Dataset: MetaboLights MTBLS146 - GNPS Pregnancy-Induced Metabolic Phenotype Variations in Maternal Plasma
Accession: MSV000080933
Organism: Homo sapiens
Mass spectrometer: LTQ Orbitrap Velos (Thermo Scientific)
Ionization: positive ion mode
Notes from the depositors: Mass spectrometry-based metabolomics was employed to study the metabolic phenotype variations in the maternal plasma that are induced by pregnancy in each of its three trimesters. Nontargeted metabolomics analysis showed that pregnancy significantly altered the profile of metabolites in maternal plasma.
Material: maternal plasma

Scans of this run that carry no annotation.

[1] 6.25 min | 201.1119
111.113=2876
129.100=9316
145.171=118
147.073=641
153.118=212
155.081=294
157.081=223
165.148=263
169.038=566
173.139=231
183.128=10000

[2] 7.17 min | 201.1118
111.115=2793
129.100=9907
145.128=188
147.104=750
153.065=185
155.107=253
157.099=246
159.169=157
169.077=301
173.119=221
183.105=10000

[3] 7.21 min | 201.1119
111.126=2793
129.102=9497
145.103=141
147.086=704
153.190=196
155.061=270
157.006=186
159.171=103
169.036=341
173.107=176
183.111=10000

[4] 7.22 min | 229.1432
71.097=177
111.079=661
129.101=3667
141.110=471
147.105=4512
173.222=103
183.172=161
185.035=111
193.108=1075
196.956=148
200.988=119
211.173=10000

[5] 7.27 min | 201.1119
101.119=448
111.095=2959
129.085=9453
145.121=121
147.068=729
153.111=197
155.055=248
157.050=220
159.149=128
165.165=219
169.012=245
173.107=188
183.094=10000

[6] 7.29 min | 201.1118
111.104=2983
129.091=10000
137.149=121
145.154=120
147.096=740
153.158=181
155.023=291
156.983=259
159.172=126
165.124=300
169.092=307
173.060=195
183.102=9614

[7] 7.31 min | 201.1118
101.139=369
111.129=3052
129.093=9692
147.100=733
155.042=265
157.025=234
159.141=145
165.153=283
169.119=293
173.045=247
183.117=10000

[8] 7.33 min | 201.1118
101.073=388
111.074=2798
129.039=9438
147.114=704
153.165=206
155.089=199
156.991=260
159.175=118
165.077=256
169.024=233
173.062=176
183.091=10000

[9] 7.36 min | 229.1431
111.097=684
117.117=117
129.104=3545
141.112=374
147.084=4209
185.055=163
193.125=1208
197.135=110
201.250=137
211.169=10000

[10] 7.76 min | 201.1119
111.121=2876
129.102=9243
147.120=793
153.114=198
155.109=351
157.055=304
159.183=126
165.148=267
169.017=756
170.995=242
173.112=216
183.148=10000

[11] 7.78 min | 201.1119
101.106=374
111.090=2986
129.082=9429
147.057=545
153.105=249
155.023=406
157.003=211
159.185=120
169.009=539
171.057=168
173.088=259
183.098=10000

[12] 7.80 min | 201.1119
101.127=341
111.111=2871
129.087=9136
145.126=106
147.052=717
153.129=177
155.035=292
157.087=175
159.121=131
165.186=200
169.012=532
171.133=199
173.098=232
183.130=10000

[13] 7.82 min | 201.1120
101.075=437
111.097=2993
129.073=9321
137.161=113
147.036=667
153.165=204
155.064=530
157.048=316
165.142=334
169.060=778
171.040=150
173.167=289
183.095=10000

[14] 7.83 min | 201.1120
101.093=468
111.081=2812
129.076=9897
137.131=154
145.138=122
147.043=742
153.039=189
155.027=374
157.062=203
165.163=234
169.022=638
171.095=226
173.075=321
183.091=10000

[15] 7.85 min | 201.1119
101.087=394
111.094=2883
129.063=9482
145.076=109
147.082=655
153.087=191
155.139=349
157.062=216
159.110=134
165.145=230
168.987=606
170.971=223
173.185=222
183.084=10000

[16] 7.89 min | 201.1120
101.137=452
111.095=2915
129.070=10000
147.089=753
155.058=416
157.004=243
159.080=104
165.167=260
169.032=581
171.068=210
173.109=309
183.098=9590

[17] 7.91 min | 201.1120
101.098=399
111.074=2878
129.069=9570
145.145=105
147.083=773
153.118=304
155.120=326
157.016=189
159.108=100
165.143=309
169.092=719
171.054=227
173.111=189
183.090=10000

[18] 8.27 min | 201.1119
101.108=461
111.076=2817
129.085=9561
147.095=862
153.052=234
155.099=667
157.134=306
159.178=112
165.116=334
169.117=602
170.983=458
173.086=256
183.098=10000

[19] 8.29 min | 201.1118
101.115=376
111.120=2947
129.071=9224
145.113=123
147.096=695
153.115=268
155.045=733
156.979=358
159.169=162
165.113=281
169.070=604
170.977=491
173.129=247
183.089=10000
184.030=104

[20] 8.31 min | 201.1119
101.089=415
111.131=2590
129.098=9023
147.072=638
155.098=669
157.059=295
159.199=107
165.195=213
169.012=568
171.031=481
173.135=252
183.146=10000

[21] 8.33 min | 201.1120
101.121=388
111.090=2822
129.076=9062
145.111=155
147.071=722
153.038=175
155.091=686
157.021=265
159.143=101
165.107=237
169.019=536
171.042=513
172.008=102
173.133=307
183.078=10000

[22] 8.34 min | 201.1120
101.127=349
111.077=2803
129.074=9741
147.084=711
153.173=145
154.994=781
157.014=334
159.119=168
165.130=273
169.046=725
171.088=573
173.098=221
183.108=10000

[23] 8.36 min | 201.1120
111.074=2954
129.079=9814
145.154=140
147.051=771
153.099=216
155.021=873
157.070=338
158.017=135
159.121=135
165.064=304
168.985=602
170.991=623
173.046=251
183.074=10000

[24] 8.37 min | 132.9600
73.073=125
87.051=997
88.934=10000
90.031=417
91.122=255
97.099=344
101.094=2659
105.043=1024
114.993=657

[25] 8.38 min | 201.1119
101.090=389
111.092=2854
129.043=9136
145.144=143
147.026=630
153.096=174
155.049=898
157.011=329
159.150=168
165.068=278
169.044=584
170.980=533
172.103=111
173.059=338
183.075=10000

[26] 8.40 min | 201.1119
101.100=380
111.083=2996
129.092=8940
141.152=103
145.110=109
147.072=695
153.115=221
155.044=1155
157.008=447
158.100=123
159.129=165
165.051=308
169.055=714
171.016=791
173.067=277
183.078=10000

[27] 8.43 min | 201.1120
101.083=416
111.071=2910
119.123=108
129.077=9858
143.108=118
147.065=770
153.105=143
155.029=922
156.109=100
157.027=291
159.177=127
165.142=347
169.011=578
171.006=766
172.008=114
173.156=266
183.117=10000
184.050=108
186.154=117

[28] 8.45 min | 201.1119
101.103=458
111.066=2773
129.084=9111
147.071=734
153.081=166
155.075=1020
157.080=298
159.204=111
165.160=193
169.013=641
171.031=613
172.117=143
173.113=260
183.109=10000
186.024=130
186.921=109

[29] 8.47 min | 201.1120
101.121=512
111.075=3044
129.038=9028
145.097=129
147.045=756
153.085=152
155.031=1076
156.975=295
159.093=156
165.117=286
169.014=551
170.976=708
172.067=127
173.103=284
183.122=10000
184.069=162

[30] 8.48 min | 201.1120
111.093=2986
129.080=9185
143.044=129
147.093=591
153.198=196
155.058=905
157.021=343
165.169=240
168.991=479
170.999=635
172.046=105
173.148=290
183.090=10000

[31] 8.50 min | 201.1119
111.104=3003
129.125=9404
145.191=104
147.055=838
153.119=303
155.064=1183
157.048=330
165.118=298
169.076=547
171.052=654
172.077=155
173.220=425
183.144=10000

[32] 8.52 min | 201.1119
101.094=410
111.074=2998
129.074=9619
137.176=107
145.171=196
147.029=604
153.115=226
155.027=1008
156.997=352
159.108=164
165.147=260
169.028=607
171.013=653
172.007=150
173.124=413
183.094=10000

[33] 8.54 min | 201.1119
111.079=2781
129.076=9272
137.165=129
147.066=726
153.018=117
155.040=1014
157.011=320
159.118=161
165.060=267
169.027=665
170.978=611
173.084=322
183.102=10000

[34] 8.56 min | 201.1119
101.099=510
111.135=2744
129.094=9253
147.085=761
155.071=974
157.039=381
159.145=159
165.129=285
169.048=445
171.043=760
172.130=110
173.143=409
183.118=10000
184.036=110
186.215=126

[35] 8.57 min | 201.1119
101.111=378
111.104=2715
129.062=8916
137.124=129
145.128=108
147.057=758
153.106=229
155.077=1025
157.069=335
159.181=103
165.108=173
169.017=483
171.041=748
173.089=488
183.109=10000
186.116=103

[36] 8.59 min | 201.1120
101.121=331
111.123=2786
127.144=105
129.096=8940
143.137=107
145.026=165
147.096=631
153.134=196
155.044=1010
157.066=359
165.210=227
169.047=583
171.023=712
173.140=514
183.115=10000
184.186=134
186.151=141

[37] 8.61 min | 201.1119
101.065=301
111.089=2747
129.081=8447
145.062=136
147.047=635
153.111=272
155.014=1227
156.999=387
159.098=149
165.114=248
169.009=641
170.985=726
172.046=113
173.197=490
183.109=10000
184.088=117

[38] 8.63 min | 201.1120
101.102=443
111.035=2795
129.055=9331
137.159=136
145.126=104
147.069=728
153.139=218
155.041=1284
157.014=463
165.061=197
168.975=502
170.994=817
172.100=108
173.069=346
183.064=10000
186.151=166

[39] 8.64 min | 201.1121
111.093=2808
129.059=9087
137.096=185
144.978=152
147.087=726
153.085=319
155.046=1328
156.960=382
159.101=122
165.082=266
169.119=519
171.013=854
173.071=325
183.065=10000
186.180=125

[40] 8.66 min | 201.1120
101.127=497
111.129=2820
129.108=9404
137.150=120
147.094=621
153.096=216
155.069=1294
157.025=419
159.155=105
165.127=230
169.076=546
171.031=974
172.097=127
173.151=455
183.115=10000

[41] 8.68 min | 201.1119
101.092=426
111.088=2812
129.107=9092
145.096=186
147.083=724
155.051=1205
157.033=309
159.165=147
165.068=288
169.029=701
171.008=937
171.970=117
173.063=331
183.096=10000
186.215=177

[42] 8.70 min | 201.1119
101.112=501
111.067=2874
129.073=9453
137.151=124
143.019=106
145.115=207
147.091=778
153.051=197
155.060=1401
157.030=351
159.151=125
165.132=314
169.013=666
170.954=889
173.176=469
183.088=10000
183.982=116
186.143=203

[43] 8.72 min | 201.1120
101.091=397
111.087=2732
114.080=113
129.064=9536
145.168=174
147.056=669
153.091=231
155.035=1074
157.028=401
159.061=137
165.092=269
168.996=632
171.014=764
172.083=102
173.130=366
183.092=10000
183.995=139
185.997=173

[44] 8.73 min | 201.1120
111.080=3000
129.055=9370
145.184=146
147.075=700
153.124=168
155.055=992
156.984=311
159.136=168
165.155=200
169.040=624
170.959=679
172.128=101
173.066=335
183.082=10000
184.059=113
186.085=270

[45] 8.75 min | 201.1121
101.091=421
111.070=2759
129.061=8711
137.161=126
145.105=220
147.060=698
153.093=224
155.083=1000
157.004=347
159.097=184
165.133=237
169.000=557
170.994=620
173.078=417
183.104=10000
183.988=155
186.143=218

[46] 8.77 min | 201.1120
101.083=404
111.072=2744
129.090=9526
145.140=164
147.079=643
153.088=243
155.048=750
157.080=323
159.164=176
165.096=290
169.018=576
170.982=444
173.146=268
183.114=10000
186.091=215

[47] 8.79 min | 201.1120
101.110=456
111.082=2898
129.068=9424
137.161=152
145.100=124
147.084=696
153.099=158
155.032=707
157.048=424
159.124=127
165.097=246
169.014=591
171.020=508
173.070=352
183.098=10000
184.050=271
186.124=210

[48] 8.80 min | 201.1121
111.111=2603
129.055=8628
145.111=150
147.065=641
153.129=165
155.063=588
157.022=395
159.172=141
165.088=288
169.045=689
171.020=435
173.100=277
183.100=10000
184.088=549
186.145=158

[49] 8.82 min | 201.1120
111.076=2991
129.086=9116
145.180=172
147.087=552
153.131=257
155.046=613
157.116=305
159.118=117
165.090=273
169.017=516
170.974=377
173.089=275
183.093=10000
184.055=1093
186.131=234

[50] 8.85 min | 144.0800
70.091=234
86.081=262
88.080=224
99.068=1868
100.112=779
101.123=3403
109.088=129
112.105=10000
114.115=351
114.983=1011
116.139=3542
126.111=5249
127.138=7710
128.030=454
129.138=291
132.956=232

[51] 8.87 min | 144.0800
56.980=282
83.026=182
99.139=1846
100.135=207
100.999=1749
103.026=395
111.002=492
112.086=10000
113.020=280
117.101=9414
118.067=1342
126.124=5161
127.158=6870

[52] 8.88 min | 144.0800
69.006=222
82.043=238
99.058=579
100.116=931
101.087=632
102.086=720
112.140=5713
115.059=494
116.109=1641
117.153=10000
118.122=1522
126.156=3066
127.081=6045
131.022=1127

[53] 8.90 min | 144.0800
57.079=992
84.109=2673
85.055=1059
88.113=779
98.109=2983
99.958=345
101.081=2050
111.133=1279
112.133=3499
113.129=644
115.085=1339
116.095=3499
126.066=4365
127.160=10000
128.043=1649

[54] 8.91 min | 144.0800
85.084=1688
99.078=3320
100.059=909
101.116=1692
112.147=4292
114.064=738
117.112=9072
127.172=10000
128.123=888
128.952=273

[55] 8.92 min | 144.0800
100.998=1123
102.852=3760
111.072=1644
113.144=3086
114.115=2771
118.077=2632
126.096=5200
127.172=10000
129.899=674

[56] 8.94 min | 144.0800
58.068=298
69.075=257
99.096=3762
101.016=1768
101.942=1071
103.031=3027
111.079=284
112.097=6250
115.093=328
116.077=997
117.115=10000
127.044=7954
127.873=1281
140.086=514

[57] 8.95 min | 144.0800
56.949=558
84.082=3713
98.109=10000
99.106=2888
100.066=1047
101.053=1231
103.024=764
104.063=309
109.075=434
112.069=9136
113.086=1295
115.080=2825
118.088=3137
127.119=7212

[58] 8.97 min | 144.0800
83.098=121
85.081=957
88.102=1299
91.125=307
98.138=10000
100.134=285
103.041=313
111.131=1027
113.150=1746
114.024=466
116.154=2549
117.126=3245
126.156=2064
127.150=9004
128.124=232
130.092=836
130.943=209

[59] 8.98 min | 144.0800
83.082=257
84.115=5493
85.094=1376
86.123=302
87.097=104
88.122=1379
91.080=125
99.050=4224
100.129=795
101.000=2751
103.060=313
109.134=594
112.113=10000
113.102=1705
114.129=428
115.034=1533
116.055=2988
117.092=2292
118.082=103
126.055=6143
127.057=9146
130.045=132

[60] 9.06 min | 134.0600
73.095=160
74.095=427
88.073=4053
89.017=4316
90.082=2913
101.098=458
102.049=5278
103.088=668
107.073=10000
115.007=118
116.097=2749
117.057=1841
119.066=397
120.018=211
125.093=911

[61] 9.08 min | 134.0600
73.082=105
74.098=419
87.094=484
88.056=1827
88.964=1882
89.989=2222
91.071=627
92.124=120
93.042=623
98.034=195
101.067=252
102.025=2437
103.101=317
105.129=3088
106.078=4170
107.048=10000
116.048=1503
117.009=1797
119.026=249
121.145=137
125.121=464

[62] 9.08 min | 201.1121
111.100=2874
129.072=9175
137.104=102
145.111=196
147.047=676
153.143=220
155.076=397
157.117=380
158.137=111
159.091=129
160.194=122
165.064=246
169.106=571
171.068=215
173.086=365
174.140=128
183.092=10000
184.217=109
186.158=258
187.039=133

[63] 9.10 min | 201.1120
101.133=265
111.099=2527
129.082=8735
145.099=199
147.122=757
153.165=202
155.005=411
156.998=335
159.171=136
165.167=308
169.132=566
170.879=268
172.019=125
173.094=361
183.126=10000
184.114=108
186.137=327
187.145=100
